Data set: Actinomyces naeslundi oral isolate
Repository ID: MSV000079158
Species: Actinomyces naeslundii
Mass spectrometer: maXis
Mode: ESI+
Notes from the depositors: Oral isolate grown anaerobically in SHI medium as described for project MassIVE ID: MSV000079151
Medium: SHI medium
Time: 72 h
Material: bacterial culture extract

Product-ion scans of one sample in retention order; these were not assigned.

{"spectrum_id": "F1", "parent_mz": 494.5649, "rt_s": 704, "peak_mz": [494.563,218.940,442.251,195.064,184.082,432.301,481.187,457.067,457.293,454.972,492.466,339.200,310.297,270.310], "y": [999,128,126,122,120,118,118,117,113,111,107,105,103,101]}

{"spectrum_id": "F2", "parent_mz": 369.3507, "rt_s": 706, "peak_mz": [369.351,282.276,309.219,310.226,105.068,147.113,233.227,229.191,327.231,283.277,202.173,338.999,361.204,328.239], "y": [999,594,350,334,283,281,222,206,203,194,192,174,165,160]}

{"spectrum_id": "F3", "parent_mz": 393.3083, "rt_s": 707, "peak_mz": [393.308,226.218,368.072,339.996,360.010,373.667,304.266,348.998,287.995,343.255,308.872,372.245,240.069,391.300], "y": [999,175,78,76,76,72,68,67,65,65,64,64,63,63]}

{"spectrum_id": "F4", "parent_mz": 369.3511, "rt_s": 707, "peak_mz": [282.279,369.351,147.116,309.219,283.277,310.218,311.940,259.247,191.178,212.176,107.083,109.105,121.100,241.180], "y": [999,584,327,314,211,179,173,145,143,135,133,133,129,129]}

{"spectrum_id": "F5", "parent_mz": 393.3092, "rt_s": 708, "peak_mz": [393.308,226.217,184.079,149.023,348.682,174.119,327.958,280.781,310.718,374.972,385.223,268.842,308.089,189.130], "y": [999,199,73,64,64,62,60,58,58,56,56,55,54,53]}

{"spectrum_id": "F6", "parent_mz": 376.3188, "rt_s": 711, "peak_mz": [376.318,328.842,179.974,340.191,95.087,251.068,372.906,333.823,345.149,249.880,374.229,205.860,331.224,254.244], "y": [999,71,66,65,60,60,54,49,48,44,44,43,43,42]}

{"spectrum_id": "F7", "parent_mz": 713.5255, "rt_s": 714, "peak_mz": [399.241,417.251,400.245,381.230,418.255,382.233,339.218,357.232,321.210,401.246], "y": [999,286,245,203,90,58,51,38,36,25]}

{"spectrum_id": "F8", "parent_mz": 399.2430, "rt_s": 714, "peak_mz": [399.241,319.185,339.220,382.239,357.233,334.266,337.271,340.220,189.089,349.228,336.179,374.221,84.959,181.092], "y": [999,113,76,73,72,70,63,58,47,42,42,42,39,39]}

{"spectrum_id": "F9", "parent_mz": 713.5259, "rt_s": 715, "peak_mz": [399.242,417.253,381.233,400.244,339.218,357.229,401.248,418.257,382.234,414.307,321.207,340.221,713.518,383.225], "y": [999,282,235,180,91,86,82,61,48,41,40,39,39,30]}

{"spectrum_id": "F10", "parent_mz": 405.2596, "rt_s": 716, "peak_mz": [337.271,338.274,172.118,265.258,195.117,339.270,135.115,104.908,372.745,184.069,116.054,254.016,403.296,383.257], "y": [999,256,159,116,115,111,108,105,95,92,87,85,85,82]}

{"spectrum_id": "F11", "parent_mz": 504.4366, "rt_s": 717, "peak_mz": [504.434,347.294,366.268,384.273,310.308,354.263,356.300,328.311,347.795,385.275,340.776,367.272,202.148,331.768], "y": [999,430,260,195,157,146,143,141,131,131,127,122,102,101]}

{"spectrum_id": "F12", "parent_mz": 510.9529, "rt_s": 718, "peak_mz": [510.950,347.295,366.269,347.795,310.311,384.278,328.317,356.297,354.266,372.277,367.269,355.266,385.281,352.251], "y": [999,387,323,297,221,166,135,125,107,98,83,82,73,69]}

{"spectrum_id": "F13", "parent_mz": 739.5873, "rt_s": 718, "peak_mz": [366.267,739.583,384.277,412.272,367.269,385.278,354.270,693.576,414.272,350.300,386.274,694.582,429.273,413.268], "y": [999,739,437,426,214,179,174,162,121,87,86,83,82,81]}

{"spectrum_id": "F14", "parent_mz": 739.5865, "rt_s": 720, "peak_mz": [384.277,739.585,366.266,412.275,414.275,367.271,413.265,410.257,402.288,694.578,350.302,408.258,336.253,368.282], "y": [999,703,607,415,353,276,184,166,146,126,125,122,116,112]}

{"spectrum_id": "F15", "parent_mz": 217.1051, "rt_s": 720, "peak_mz": [217.104,196.174,176.147,186.128,184.152,168.116,203.145,203.164,139.105,194.156,180.134,195.136,151.088,204.119], "y": [999,86,79,68,67,65,60,57,54,46,44,43,42,38]}

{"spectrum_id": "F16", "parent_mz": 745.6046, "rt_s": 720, "peak_mz": [350.301,351.304,418.285,417.276,419.293,415.280,337.266,350.252,421.266,352.304,313.210,430.325,677.612,293.214], "y": [999,254,223,192,97,73,69,68,64,60,55,54,54,50]}

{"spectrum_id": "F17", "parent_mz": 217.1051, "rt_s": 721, "peak_mz": [217.104,177.118,203.256,110.044,199.106,110.898,135.926,168.121,172.082,177.139,170.093,111.110,215.131,214.169], "y": [999,84,84,76,71,68,68,68,58,54,53,44,44,30]}

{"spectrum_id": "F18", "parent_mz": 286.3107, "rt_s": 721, "peak_mz": [286.310,135.080,153.123,121.064,284.330,159.138,268.271,105.071,284.296,203.148,199.126,149.970,173.094,238.954], "y": [999,163,131,129,115,107,103,102,94,89,85,79,79,74]}

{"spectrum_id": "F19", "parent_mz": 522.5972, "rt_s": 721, "peak_mz": [522.594,271.321,442.000,150.131,135.001,193.079,290.983,242.279,235.002,350.896,270.311,351.309,285.072,481.287], "y": [999,242,180,148,135,127,127,125,117,117,115,111,109,109]}

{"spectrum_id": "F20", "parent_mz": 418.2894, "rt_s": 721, "peak_mz": [350.302,351.304,395.786,385.758,366.264,184.074,216.924,220.905,300.914,349.146,277.088,352.306,350.878,107.092], "y": [999,338,146,140,131,125,125,123,123,123,114,114,110,108]}

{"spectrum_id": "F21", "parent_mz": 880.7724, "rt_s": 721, "peak_mz": [350.302,553.456,351.305,554.460,555.475,509.579,508.573,300.066,524.214,332.958,422.844,512.281,557.446,184.074], "y": [999,318,239,190,112,95,79,76,73,67,67,66,62,61]}

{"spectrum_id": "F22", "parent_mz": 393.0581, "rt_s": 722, "peak_mz": [172.114,393.055,116.052,204.088,350.305,173.119,188.967,174.114,117.050,390.398,114.036,353.298,118.049,227.074], "y": [999,673,160,108,78,68,57,42,29,27,26,26,25,23]}

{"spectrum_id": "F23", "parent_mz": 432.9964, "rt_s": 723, "peak_mz": [393.055,172.116,394.056,188.973,395.050,109.105,367.301,226.957,384.232,135.002,372.214,271.239,350.889,180.955], "y": [999,531,256,216,201,145,145,143,140,136,136,134,132,127]}

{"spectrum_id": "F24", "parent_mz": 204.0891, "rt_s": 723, "peak_mz": [204.087,128.143,114.035,148.023,160.959,162.036,91.962,119.070,160.984,118.078,181.955,131.072,130.068,188.141], "y": [999,158,155,150,133,121,96,89,87,80,80,75,74,74]}

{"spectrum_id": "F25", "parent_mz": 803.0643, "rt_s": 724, "peak_mz": [432.995,172.115,434.993,471.103,116.052,433.997,173.116,435.995,473.101,174.113,472.104,184.070,436.990,431.164], "y": [999,756,467,206,199,180,122,88,82,59,41,33,32,23]}

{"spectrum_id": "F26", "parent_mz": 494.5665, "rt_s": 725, "peak_mz": [494.564,242.287,482.970,135.004,352.300,288.916,420.796,432.702,338.347,462.367,204.085,423.024,477.810,475.259], "y": [999,97,66,50,48,47,46,43,41,41,40,40,40,39]}

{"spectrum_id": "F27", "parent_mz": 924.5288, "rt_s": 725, "peak_mz": [393.054,172.115,553.459,553.253,394.055,395.052,554.463,554.254,173.120,555.268,204.086,921.999,116.056,174.113], "y": [999,440,356,253,230,175,124,109,108,65,64,63,55,55]}

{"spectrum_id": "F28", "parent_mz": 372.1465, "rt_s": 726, "peak_mz": [204.086,372.143,205.090,316.081,206.083,172.114,130.068,370.352,191.145,176.150,260.018,105.071,109.108,116.057], "y": [999,613,170,157,152,140,111,98,76,64,60,59,59,54]}

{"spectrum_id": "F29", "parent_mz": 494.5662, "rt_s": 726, "peak_mz": [494.566,329.343,356.169,173.123,270.322,310.322,371.040,492.369,94.063,325.303,136.079,205.089,243.283,492.463], "y": [999,77,58,48,47,46,46,42,41,39,38,38,37,37]}

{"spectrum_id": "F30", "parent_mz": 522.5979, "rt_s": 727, "peak_mz": [522.594,150.128,270.946,133.043,182.084,214.918,270.318,520.482,134.997,253.968,350.285,520.392,520.321,320.871], "y": [999,127,102,84,75,75,75,74,73,71,69,69,68,66]}
